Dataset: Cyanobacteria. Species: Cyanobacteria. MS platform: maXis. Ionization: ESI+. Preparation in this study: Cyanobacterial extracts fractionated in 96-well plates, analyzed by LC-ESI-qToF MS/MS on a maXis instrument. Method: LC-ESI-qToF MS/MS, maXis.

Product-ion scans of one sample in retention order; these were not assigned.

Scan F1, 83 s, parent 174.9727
main peaks [>20%]: 146.007, 137.001, 116.005, 106.999, 97.994. other peaks [<20%]: 174.973, 156.963, 147.004, 140.963, 138.995, 138.952, 138.000, 136.040, 134.979, 133.026, 132.004, 125.010, 117.999, 107.997, 105.981, 99.987, 98.985.

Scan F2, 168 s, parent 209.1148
main peaks [>20%]: 209.113. other peaks [<20%]: 204.062, 189.127, 180.087, 179.962, 169.078, 168.994, 168.951, 167.111, 166.996, 162.931, 162.046, 155.975, 153.047, 151.070, 151.002, 148.079, 141.096, 133.076, 130.119, 125.987, 107.035.

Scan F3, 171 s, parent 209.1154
main peaks [>20%]: 209.114. other peaks [<20%]: 207.170, 207.137, 191.998, 191.102, 190.935, 188.962, 186.054, 170.915, 167.961, 165.088, 163.959, 162.056, 158.102, 158.062, 157.048, 151.072, 147.010, 140.010, 138.969, 125.099, 118.027.

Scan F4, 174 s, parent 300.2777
main peaks [>20%]: 300.279. other peaks [<20%]: 292.270, 291.930, 281.246, 278.058, 272.862, 270.058, 264.238, 263.733, 257.252, 255.114, 240.994, 239.235, 222.073, 220.105, 218.164, 208.045, 207.138, 191.031, 168.068, 162.972, 140.144.

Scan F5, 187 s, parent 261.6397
main peaks [>20%]: 259.134, 183.134. other peaks [<20%]: 250.088, 241.086, 236.000, 229.098, 219.931, 202.032, 196.135, 184.140, 181.125, 176.077, 164.969, 162.972, 159.025, 158.952, 158.078, 154.986, 149.090, 138.986, 131.088, 107.074.

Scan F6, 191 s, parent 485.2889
main peaks [>20%]: 483.179, 482.282, 478.039, 470.282, 466.323, 447.213, 445.014, 429.190, 413.269, 406.672, 392.193, 368.992, 352.086, 344.874, 297.073, 284.100, 277.139, 227.039, 204.145, 188.047, 152.070, 137.941.

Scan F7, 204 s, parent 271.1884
main peaks [>20%]: 271.188. other peaks [<20%]: 269.197, 269.149, 254.209, 253.227, 251.067, 249.047, 240.240, 237.083, 234.141, 221.051, 217.112, 205.212, 202.062, 173.134, 167.003, 163.078, 156.092, 135.118, 124.070, 123.078, 110.108.

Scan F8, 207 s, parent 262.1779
main peaks [>20%]: 262.180. other peaks [<20%]: 260.245, 254.108, 246.935, 244.144, 236.988, 226.003, 225.037, 214.138, 208.108, 201.961, 179.967, 179.069, 166.986, 164.107, 164.067, 147.102, 139.099, 138.105, 134.955, 117.071, 101.007.

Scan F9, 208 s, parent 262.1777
main peaks [>20%]: 262.178. other peaks [<20%]: 225.934, 220.094, 219.905, 219.097, 211.021, 202.069, 187.116, 184.970, 180.986, 180.948, 179.957, 168.037, 163.109, 163.081, 159.048, 151.049, 141.068, 138.092, 135.120.

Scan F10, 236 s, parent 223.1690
main peaks [>20%]: 177.054, 149.022. other peaks [<20%]: 221.158, 199.994, 197.969, 179.066, 178.055, 165.006, 163.115, 162.970, 156.010, 150.026, 138.965, 134.975, 133.076, 122.969, 121.030, 120.954, 116.966, 108.094, 101.951, 60.903.

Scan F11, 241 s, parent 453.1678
main peaks [>20%]: 453.167. other peaks [<20%]: 429.351, 413.272, 394.902, 385.842, 378.864, 377.908, 337.193, 332.898, 225.031, 211.070, 193.128, 120.084.

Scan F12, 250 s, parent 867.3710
main peaks [>20%]: 454.170, 453.167. other peaks [<20%]: 455.171, 437.194.

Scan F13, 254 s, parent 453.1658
main peaks [>20%]: 453.167. other peaks [<20%]: 451.207, 449.358, 437.231, 417.853, 415.132, 390.831, 375.285, 373.975, 371.121, 371.083, 365.134, 357.913, 342.233, 338.060, 330.115, 305.141, 194.069, 153.058.

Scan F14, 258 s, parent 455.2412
main peaks [>20%]: 455.240, 453.168. other peaks [<20%]: 453.316, 453.222, 415.120, 413.279, 410.119, 397.934, 385.166, 357.771, 349.034, 344.372, 342.889, 326.897, 313.218, 289.067, 283.068, 260.136, 239.150, 197.033, 158.993, 140.959.

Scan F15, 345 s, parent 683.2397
main peaks [>20%]: 683.239, 623.236, 621.242. other peaks [<20%]: 680.981, 664.391, 642.248, 641.247, 624.231, 622.236, 604.317, 603.312, 580.871, 565.268, 560.323, 559.327, 547.279, 541.320, 395.205, 343.180, 335.208, 329.177, 228.105.

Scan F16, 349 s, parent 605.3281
main peaks [>20%]: 605.329, 561.341, 543.331. other peaks [<20%]: 563.351, 562.340, 544.331, 522.727, 418.232, 395.198, 380.202, 367.106, 362.852, 355.223, 302.896, 301.184, 296.875, 268.132, 256.123, 229.083, 227.086, 225.114, 204.908.

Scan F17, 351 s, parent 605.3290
main peaks [>20%]: 605.329, 561.340, 543.329. other peaks [<20%]: 603.349, 563.352, 562.346, 561.420, 545.332, 544.528, 544.328, 414.212, 413.253, 381.216, 373.235, 362.890, 342.068, 340.101, 301.176, 227.087, 197.077, 145.101, 125.066.

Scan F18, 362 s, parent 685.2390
main peaks [>20%]: 685.239, 683.241, 621.242, 603.314, 559.325. other peaks [<20%]: 641.248, 639.249, 625.241, 624.239, 623.238, 622.245, 604.316, 560.327, 547.290, 416.214, 415.209, 395.204, 353.208, 227.088, 197.077.

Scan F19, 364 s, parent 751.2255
main peaks [>20%]: 686.245, 685.236, 684.243, 683.239, 623.234, 621.243, 603.313, 559.330, 415.208. other peaks [<20%]: 751.233, 642.248, 641.254, 622.247, 604.319, 560.329, 501.117, 282.088, 263.082, 262.124, 189.118, 175.034, 157.084.

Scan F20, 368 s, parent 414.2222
main peaks [>20%]: 414.222, 378.245. other peaks [<20%]: 406.848, 396.239, 391.003, 380.235, 379.251, 371.117, 362.229, 360.236, 352.111, 351.105, 350.108, 330.116, 322.142, 320.213, 310.197, 261.051, 250.125, 212.105, 168.088, 91.057.

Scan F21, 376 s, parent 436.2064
main peaks [>20%]: 436.207, 400.248. other peaks [<20%]: 361.124, 357.212, 336.058, 330.361, 309.198, 301.063, 285.069, 225.031, 224.149, 223.105, 214.013, 195.119, 187.113, 184.999, 181.087, 180.096, 158.108, 153.063, 132.966, 131.087.

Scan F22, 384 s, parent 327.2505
main peaks [>20%]: 327.252. other peaks [<20%]: 325.281, 322.139, 321.093, 314.127, 304.175, 303.290, 300.924, 289.144, 286.305, 286.194, 268.953, 265.154, 263.142, 254.151, 244.177, 237.009, 219.176, 136.056, 85.881.

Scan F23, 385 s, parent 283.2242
main peaks [>20%]: 283.226. other peaks [<20%]: 268.305, 253.068, 251.993, 249.189, 229.969, 220.921, 212.907, 211.811, 185.154, 149.132, 136.057, 125.104, 103.077, 97.069.

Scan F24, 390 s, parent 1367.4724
main peaks [>20%]: 501.106, 499.107, 251.088, 175.035. other peaks [<20%]: 1367.483, 913.338, 911.337, 708.218, 707.219, 706.227, 705.221, 702.212, 701.211, 502.108, 500.105, 443.063, 442.065, 441.064, 252.090, 219.059, 189.050, 144.988.

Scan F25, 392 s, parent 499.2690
main peaks [>20%]: 499.267, 455.276, 437.267, 424.252, 267.132, 183.118, 169.099, 165.088, 153.056, 109.067. other peaks [<20%]: 423.256, 406.245, 405.239, 299.164, 297.152, 266.124, 239.139, 201.088, 183.078, 155.085, 151.073, 137.097.

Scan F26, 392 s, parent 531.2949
main peaks [>20%]: 531.291, 499.264, 455.274, 437.266, 406.244, 405.242, 299.168, 270.155, 269.151, 267.137, 239.144, 226.129, 225.123, 223.108, 213.129, 179.108, 165.091, 154.058, 153.055. other peaks [<20%]: 456.283, 449.230, 209.094.

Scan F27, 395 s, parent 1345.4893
main peaks [>20%]: 686.240, 685.239, 684.243, 683.239, 621.238, 603.314. other peaks [<20%]: 687.244, 642.250, 641.250, 640.255, 639.244, 624.234, 623.236, 622.236, 605.320, 604.317, 562.314, 561.337, 560.332, 559.325, 415.206.

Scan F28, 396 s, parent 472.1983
main peaks [>20%]: 472.198, 438.222, 437.226, 436.223, 344.151, 151.034. other peaks [<20%]: 470.168, 470.132, 439.221, 435.188, 434.190, 421.910, 416.207, 392.225, 346.147, 324.160, 310.171, 309.178, 308.175, 302.148, 272.197, 107.047.

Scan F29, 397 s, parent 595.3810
main peaks [>20%]: 595.383. other peaks [<20%]: 550.222, 549.223, 530.005, 512.281, 459.126, 392.851, 354.292, 351.100, 345.000, 336.177, 317.175, 308.103, 293.036, 280.912, 259.106, 257.152, 243.944, 159.115, 146.116, 131.084, 125.057.

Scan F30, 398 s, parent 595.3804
main peaks [>20%]: 595.379, 509.276. other peaks [<20%]: 558.742, 518.217, 508.154, 469.340, 460.201, 451.262, 423.125, 390.142, 342.137, 294.178, 293.165, 287.151, 259.113, 243.214, 226.949, 197.122, 181.098, 169.096, 144.961, 126.069.

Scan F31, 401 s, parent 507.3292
main peaks [>20%]: 507.330. other peaks [<20%]: 474.152, 468.160, 467.175, 454.545, 448.051, 444.183, 423.065, 421.214, 381.188, 366.039, 342.112, 341.229, 324.871, 278.722, 270.084, 226.961, 172.067, 171.058, 145.084, 142.069, 109.071.

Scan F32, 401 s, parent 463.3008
main peaks [>20%]: 463.301. other peaks [<20%]: 460.787, 427.226, 421.196, 405.232, 387.067, 380.093, 369.176, 364.305, 358.215, 357.183, 337.197, 329.121, 318.101, 262.130, 223.056, 219.085, 216.096, 184.111, 181.077, 169.189, 154.841.

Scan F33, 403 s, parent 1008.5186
main peaks [>20%]: 347.275, 346.272. other peaks [<20%]: 825.685, 810.242, 763.028, 686.239, 685.239, 683.236, 642.242, 637.196, 636.741, 623.260, 621.237, 452.189, 366.893, 351.201, 349.185, 348.276, 347.192, 346.369, 309.142, 299.180.

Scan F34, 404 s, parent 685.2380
main peaks [>20%]: 685.238, 683.240, 623.236, 621.237, 603.313, 559.323. other peaks [<20%]: 683.439, 641.246, 639.250, 624.246, 622.241, 605.322, 604.318, 561.336, 560.327, 547.282, 415.207, 395.201, 353.208, 346.269, 229.105.

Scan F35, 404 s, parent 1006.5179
main peaks [>20%]: 347.269, 346.272. other peaks [<20%]: 998.952, 766.451, 705.146, 689.735, 685.244, 684.250, 683.240, 660.805, 641.248, 640.251, 623.256, 621.283, 621.229, 560.319, 525.242, 485.272, 479.097, 477.791, 350.676, 345.237.

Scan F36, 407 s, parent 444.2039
main peaks [>20%]: 444.207, 410.227, 409.232, 408.229. other peaks [<20%]: 441.270, 427.190, 426.233, 419.178, 412.904, 411.223, 350.122, 331.313, 323.806, 311.157, 308.176, 291.233, 250.113, 211.096, 208.102, 190.171, 157.106, 139.844.

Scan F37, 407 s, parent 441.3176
main peaks [>20%]: 408.226. other peaks [<20%]: 426.194, 425.229, 409.240, 397.195, 392.142, 375.242, 315.178, 265.103, 254.031, 253.039, 241.941, 231.996, 207.081, 198.152, 195.116, 186.990, 177.114, 169.114, 147.080, 137.064, 134.095.

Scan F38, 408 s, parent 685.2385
main peaks [>20%]: 685.236, 683.240, 623.237, 621.236, 603.310, 559.321. other peaks [<20%]: 683.431, 642.248, 641.249, 640.254, 639.245, 624.242, 622.243, 604.319, 560.328, 415.213, 395.201, 381.089, 346.269, 229.107, 227.088, 197.072.

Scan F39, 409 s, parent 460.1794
main peaks [>20%]: 460.174, 458.321, 452.714, 443.332, 425.196, 424.207, 388.768, 383.098, 364.284, 359.217, 347.051, 337.160, 336.879, 315.175, 291.240, 254.997, 234.145, 199.095, 185.000, 158.083, 156.076.

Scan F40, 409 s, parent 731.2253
main peaks [>20%]: 731.225, 687.235, 669.225, 603.313. other peaks [<20%]: 688.237, 671.237, 670.226, 650.734, 604.320, 560.323, 559.322, 547.286, 436.054, 435.153, 415.202, 414.208, 375.247, 327.174, 308.184, 299.157, 243.945, 139.113.

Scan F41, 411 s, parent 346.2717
main peaks [>20%]: 346.272. other peaks [<20%]: 344.328, 339.228, 337.976, 331.258, 326.347, 322.747, 310.137, 298.778, 288.208, 272.208, 259.148, 252.201, 208.907, 187.145, 171.118, 169.029, 165.024, 158.947, 153.054, 134.982, 131.084.

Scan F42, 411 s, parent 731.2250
main peaks [>20%]: 731.229, 669.225, 603.315, 559.327. other peaks [<20%]: 687.233, 671.225, 670.226, 651.253, 623.816, 604.326, 560.338, 547.297, 541.316, 441.825, 415.216, 409.213, 395.208, 392.351, 367.210, 355.172, 335.201, 307.150.

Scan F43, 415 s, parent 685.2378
main peaks [>20%]: 685.234, 683.236, 623.239, 622.241, 621.238, 603.311, 559.323. other peaks [<20%]: 683.433, 683.367, 667.226, 665.294, 641.246, 639.244, 625.250, 624.232, 560.324, 541.290, 415.205, 395.211, 330.936, 283.152, 231.121.

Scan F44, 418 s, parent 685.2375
main peaks [>20%]: 685.238, 683.238, 623.236, 621.236, 604.312, 603.313, 559.319. other peaks [<20%]: 683.437, 683.312, 642.266, 641.248, 639.258, 628.910, 624.243, 622.242, 560.316, 522.613, 415.209, 396.213, 395.201, 355.181, 202.088.

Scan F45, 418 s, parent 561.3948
main peaks [>20%]: 561.397, 288.918. other peaks [<20%]: 517.180, 494.155, 458.210, 442.163, 437.976, 413.232, 391.811, 370.136, 356.912, 346.910, 313.165, 301.052, 283.152, 278.200, 214.073, 211.105, 173.013, 125.063.

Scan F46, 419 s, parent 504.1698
main peaks [>20%]: 504.172, 470.189, 469.193, 468.192, 155.014. other peaks [<20%]: 472.181, 471.199, 467.359, 432.224, 337.935, 288.921, 274.933, 265.142, 242.169, 234.147, 226.947, 183.011, 165.090, 151.035, 145.086, 139.061, 100.075.

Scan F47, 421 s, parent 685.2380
main peaks [>20%]: 685.239, 683.239, 623.241, 621.236, 605.324, 604.320, 603.316, 559.324. other peaks [<20%]: 683.446, 641.265, 639.243, 624.244, 620.415, 560.334, 508.231, 415.202, 413.208, 397.191, 395.205, 229.109, 227.090, 125.066.

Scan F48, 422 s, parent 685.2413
main peaks [>20%]: 685.243, 683.240, 641.256, 605.326, 559.322. other peaks [<20%]: 639.246, 625.258, 624.257, 623.238, 622.242, 621.240, 606.325, 606.220, 604.312, 603.316, 562.346, 561.337, 547.286, 541.309, 516.783, 417.220, 355.178.

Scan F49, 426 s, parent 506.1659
main peaks [>20%]: 506.163, 504.171, 470.190, 469.198, 468.197, 183.009, 155.016. other peaks [<20%]: 504.116, 471.150, 460.861, 440.137, 437.289, 437.187, 406.275, 397.223, 380.105, 378.116, 363.110, 286.208, 174.943, 156.018, 123.041.

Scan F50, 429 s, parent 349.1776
main peaks [>20%]: 349.178. other peaks [<20%]: 347.270, 333.275, 319.138, 315.268, 309.911, 305.282, 299.284, 293.881, 250.222, 235.128, 233.192, 231.066, 208.168, 207.133, 205.215, 201.158, 163.143, 157.058, 152.119, 139.112, 94.943.

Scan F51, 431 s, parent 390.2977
main peaks [>20%]: 390.296, 388.278, 372.283, 302.212, 263.185, 262.178, 261.206. other peaks [<20%]: 373.288, 361.109, 350.095, 343.145, 338.118, 300.058, 260.196, 250.179, 225.103, 221.181, 220.173, 178.122, 152.068, 150.980, 124.074.

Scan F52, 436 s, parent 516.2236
main peaks [>20%]: 516.227, 482.247, 481.248, 480.248. other peaks [<20%]: 514.324, 514.200, 498.243, 492.829, 483.244, 478.216, 463.118, 459.655, 448.220, 444.269, 349.309, 337.229, 308.159, 272.191, 252.109, 195.065, 138.025, 100.074.

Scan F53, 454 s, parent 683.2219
main peaks [>20%]: 683.222, 681.224, 621.224, 619.223, 601.291, 557.310. other peaks [<20%]: 639.233, 638.237, 637.240, 624.228, 622.227, 620.234, 602.312, 558.308, 557.825, 539.301, 462.262, 461.255, 357.184, 355.173, 211.100, 167.070.

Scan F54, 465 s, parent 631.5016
main peaks [>20%]: 392.312, 262.178. other peaks [<20%]: 393.317, 264.188, 263.182, 226.952.

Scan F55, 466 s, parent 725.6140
main peaks [>20%]: 375.304, 374.303. other peaks [<20%]: 721.432, 681.241, 603.302, 524.881, 494.239, 394.332, 392.313, 376.320, 375.183, 357.142, 355.277, 340.843, 276.904, 273.092, 262.178, 226.955, 220.933, 209.085, 192.158, 171.118.

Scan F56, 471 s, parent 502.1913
main peaks [>20%]: 502.191, 468.206, 467.217, 466.213, 273.178. other peaks [<20%]: 470.178, 469.188, 441.097, 430.239, 430.085, 424.129, 414.224, 392.118, 382.238, 371.800, 354.241, 288.201, 274.183, 226.950, 201.958, 190.020, 101.097.

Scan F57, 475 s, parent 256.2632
main peaks [>20%]: 256.264. other peaks [<20%]: 232.166, 231.051, 226.101, 220.217, 214.922, 212.991, 208.183, 207.167, 195.127, 194.183, 194.069, 190.166, 175.098, 167.104, 149.130, 139.110, 135.120, 113.096, 111.119, 97.097, 66.073.

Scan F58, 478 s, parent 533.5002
main peaks [>20%]: 278.243. other peaks [<20%]: 531.477, 519.315, 498.270, 491.117, 455.305, 398.652, 374.307, 374.168, 325.865, 320.274, 318.112, 288.928, 280.196, 279.249, 279.154, 277.215, 277.182, 263.175, 243.078, 211.814, 118.885.

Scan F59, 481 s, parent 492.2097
main peaks [>20%]: 492.211. other peaks [<20%]: 489.817, 489.303, 458.239, 456.231, 440.223, 439.225, 438.221, 408.198, 406.192, 382.199, 380.208, 379.206, 378.199, 370.224, 366.177, 365.191, 364.186, 288.923, 160.000, 150.038, 145.979.

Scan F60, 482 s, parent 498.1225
main peaks [>20%]: 495.579, 464.141, 463.148, 462.146, 461.152, 460.149, 427.178, 426.169, 425.176, 424.172, 406.162, 232.992, 226.951. other peaks [<20%]: 496.206, 496.128, 494.565, 409.163, 408.166, 407.168, 235.991, 216.986, 214.984.

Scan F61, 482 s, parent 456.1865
main peaks [>20%]: 422.207, 421.213, 420.212. other peaks [<20%]: 456.186, 453.803, 424.191, 423.213, 419.050, 384.233, 352.351, 262.227, 226.955, 225.109, 202.105, 200.093, 188.914, 141.051.

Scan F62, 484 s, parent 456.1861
main peaks [>20%]: 422.205, 421.215, 420.210. other peaks [<20%]: 456.188, 454.359, 453.384, 424.209, 423.215, 422.926, 420.927, 415.222, 384.220, 165.088, 158.963.

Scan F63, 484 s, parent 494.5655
main peaks [>20%]: 494.566, 462.148, 460.150, 424.173, 406.164. other peaks [<20%]: 477.279, 461.148, 461.018, 438.231, 427.179, 426.170, 425.173, 408.159, 407.165, 404.124, 362.932, 342.223, 294.126, 288.927, 232.993, 216.978, 214.985.
